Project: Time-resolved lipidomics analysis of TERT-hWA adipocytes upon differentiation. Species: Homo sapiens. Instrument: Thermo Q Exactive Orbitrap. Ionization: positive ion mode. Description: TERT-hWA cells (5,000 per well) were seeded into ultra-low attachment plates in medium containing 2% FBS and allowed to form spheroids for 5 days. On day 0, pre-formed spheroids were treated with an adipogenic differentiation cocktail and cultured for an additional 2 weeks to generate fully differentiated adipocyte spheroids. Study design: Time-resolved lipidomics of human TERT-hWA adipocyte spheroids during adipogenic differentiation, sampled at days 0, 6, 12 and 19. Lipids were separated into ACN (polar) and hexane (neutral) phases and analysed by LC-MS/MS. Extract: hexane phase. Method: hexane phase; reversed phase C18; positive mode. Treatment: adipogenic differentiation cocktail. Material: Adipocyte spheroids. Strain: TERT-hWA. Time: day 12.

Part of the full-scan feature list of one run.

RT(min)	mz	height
19.94	569.4325	1.1e5
19.94	838.8374	9.0e4
19.94	505.8629	8.6e4
19.94	626.8433	8.2e4
19.94	315.1778	8.0e4
19.94	380.2795	7.5e4
19.94	651.8675	7.2e4
19.94	332.2792	7.1e4
19.94	573.8501	7.0e4
19.94	750.7943	6.9e4
19.94	646.4594	6.9e4
19.94	351.0988	6.6e4
19.94	446.8877	6.0e4
19.99	829.6678	3.7e5
19.99	324.2166	3.2e5
19.99	634.8767	2.5e5
19.99	447.9037	1.8e5
19.99	576.5348	1.7e5
19.99	760.8219	1.4e5
19.99	614.8186	1.1e5
19.99	750.5582	9.1e4
19.99	708.5101	8.7e4
19.99	441.2973	8.6e4
19.99	815.7845	8.1e4
19.99	305.2519	7.7e4
19.99	378.9000	7.6e4
19.99	694.8307	6.9e4
19.99	262.1648	5.4e4
20.03	945.7309	3.7e5
20.03	912.8012	3.5e5
20.03	422.8816	1.6e5
20.03	311.9289	1.4e5
20.03	292.2843	1.1e5
20.03	648.4613	1.0e5
20.03	386.1512	9.7e4
20.03	352.2477	7.7e4
20.03	616.8144	7.5e4
20.03	443.3343	6.8e4
20.03	552.1963	6.8e4
20.03	422.3262	6.3e4
20.08	953.8347	2.4e5
20.08	478.3893	2.1e5
20.08	714.6171	1.0e5
20.08	399.3081	7.7e4
20.12	874.8997	3.5e5
20.12	1015.7122	2.2e5
20.12	990.8722	1.6e5
20.12	770.8497	1.5e5
20.12	978.8304	1.5e5
20.12	257.1900	1.1e5
20.12	257.1358	8.3e4
20.12	332.2061	7.4e4
20.17	603.5346	2.8e5
20.17	937.6995	2.1e5
20.17	875.6737	2.1e5
20.17	1083.7014	1.7e5
20.17	857.7602	1.4e5
20.17	964.7206	1.3e5
20.17	907.7578	1.2e5
20.17	976.8296	8.3e4
20.17	281.1648	6.3e4
20.25	554.1762	9.4e4
20.30	308.2797	3.5e5
20.30	279.0933	2.3e5
20.30	1125.6734	2.2e5
20.30	938.8172	1.2e5
20.30	273.1386	1.2e5
20.30	344.2279	1.1e5
20.30	853.8104	1.1e5
20.30	563.3694	9.2e4
20.34	964.8553	3.8e5
20.34	938.7028	3.1e5
20.34	849.5917	3.0e5
20.34	364.3423	2.4e5
20.34	300.2021	2.0e5
20.34	306.2426	1.3e5
20.34	409.3723	1.2e5
20.34	377.3258	1.0e5
20.34	594.6012	9.9e4
20.39	849.5690	2.9e5
20.39	1047.6564	2.1e5
20.39	759.2228	1.4e5
20.39	333.3000	1.4e5
20.39	644.4952	1.1e5
20.39	253.2163	1.0e5
20.39	285.2423	8.2e4
20.43	912.6871	3.9e5
20.43	570.5473	3.6e5
20.43	562.3662	2.5e5
20.43	979.6676	1.7e5
20.43	399.2502	1.2e5
20.43	556.4938	9.6e4
20.43	381.3403	8.4e4
20.43	379.2520	7.2e4
20.43	388.2541	6.6e4
20.48	350.3267	4.1e5
20.48	913.8921	2.3e5
20.48	626.2354	8.3e4
20.52	874.6962	2.3e5
20.52	822.5149	1.9e5
